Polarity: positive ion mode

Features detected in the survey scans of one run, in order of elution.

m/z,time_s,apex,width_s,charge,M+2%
115.045,81,2.3e1,6,-,-
275.996,82,2.4e1,5,-,-
603.086,82,1.1e1,5,-,-
307.085,82,1.0e1,7,-,-
485.017,83,9.1e0,5,-,-
408.001,85,1.8e1,4,-,-
492.178,85,2.0e1,6,-,-
314.973,85,9.7e0,4,-,-
302.981,85,7.5e0,4,-,-
104.054,86,3.2e1,7,-,-
141.961,86,2.7e1,8,-,-
182.083,86,1.8e1,4,-,-
118.088,87,1.7e1,3,-,-
464.998,87,1.1e1,3,-,-
278.041,87,1.1e1,3,-,-
308.103,88,1.4e1,4,-,-
145.053,88,9.1e0,2,-,-
147.078,88,2.0e1,7,-,-
143.038,89,4.6e1,6,-,-
148.063,89,4.2e1,9,-,-
125.026,89,3.9e1,3,-,-
185.011,89,2.3e1,5,-,-
449.980,90,4.4e1,3,-,-
451.998,90,2.6e1,6,-,-
175.022,90,2.4e1,4,-,-
682.905,90,1.2e1,4,-,-
165.056,91,5.4e1,14,-,-
409.022,91,4.1e1,3,-,-
230.996,91,5.4e1,4,-,-
189.131,91,2.6e1,5,-,-
201.959,91,2.3e1,5,-,-
394.983,91,2.3e1,4,-,-
426.018,91,1.4e1,5,-,-
187.105,91,1.4e1,7,-,-
116.075,91,1.2e1,6,-,-
436.996,91,1.2e1,3,-,-
147.033,92,3.5e1,5,-,-
287.979,92,2.0e1,6,-,-
134.062,92,7.3e0,3,-,-
277.036,93,4.2e1,6,-,-
568.137,93,1.9e1,4,-,-
143.959,93,1.1e1,9,-,-
161.045,93,8.1e0,7,-,-
102.054,93,6.1e0,4,-,-
229.159,93,4.5e1,6,-,-
188.094,93,1.5e1,4,-,-
175.113,94,1.4e1,4,-,-
245.007,94,9.1e0,4,-,-
427.021,94,8.1e0,3,-,-
124.048,96,1.2e1,4,-,-
190.062,96,1.0e1,7,-,-
229.966,96,8.1e0,5,-,-
113.968,96,1.9e1,6,-,-
157.012,96,1.3e1,3,-,-
188.092,97,1.2e1,3,-,-
101.024,97,8.3e0,4,-,-
114.977,97,8.1e0,2,-,-
117.935,97,7.1e0,3,-,-
397.018,97,1.4e1,3,-,-
128.955,98,2.0e1,11,-,-
228.971,98,1.6e1,6,-,-
256.131,99,2.9e1,5,-,-
124.051,99,1.4e1,4,-,-
308.094,100,7.1e0,5,-,-
130.970,100,1.8e1,6,-,-
102.091,100,7.1e0,5,-,-
114.971,101,1.0e1,6,-,-
190.070,101,9.4e0,3,-,-
396.034,102,1.5e1,4,-,-
141.961,103,4.1e1,20,-,-
170.082,103,2.4e1,8,-,-
104.108,103,1.9e1,6,-,-
117.937,103,7.1e0,10,-,-
148.058,103,1.7e1,14,-,-
121.068,103,1.6e1,8,-,-
136.077,103,1.4e1,5,-,-
525.194,104,1.0e1,5,-,-
143.041,105,9.1e0,6,-,-
182.967,105,7.4e0,4,-,-
158.964,106,3.6e1,13,-,-
130.966,106,2.3e1,8,-,-
166.060,108,4.2e1,5,-,-
121.066,108,2.6e1,4,-,-
190.068,108,1.6e1,4,-,-
696.094,109,5.3e1,3,1,-
385.094,109,4.7e1,4,-,-
360.149,109,6.4e0,4,-,-
172.065,109,1.5e1,5,-,-
349.060,109,1.2e1,6,-,-
115.043,109,8.5e0,3,-,-
158.961,110,3.0e1,4,-,-
219.139,110,2.2e1,2,-,-
145.054,110,1.1e1,4,-,-
102.030,111,1.4e1,5,-,-
219.054,111,2.0e1,7,-,-
277.028,111,1.8e1,5,-,-
186.972,111,8.1e0,4,-,-
205.039,112,3.3e1,8,-,-
649.212,112,8.1e0,5,-,-
304.154,112,2.2e1,4,-,-
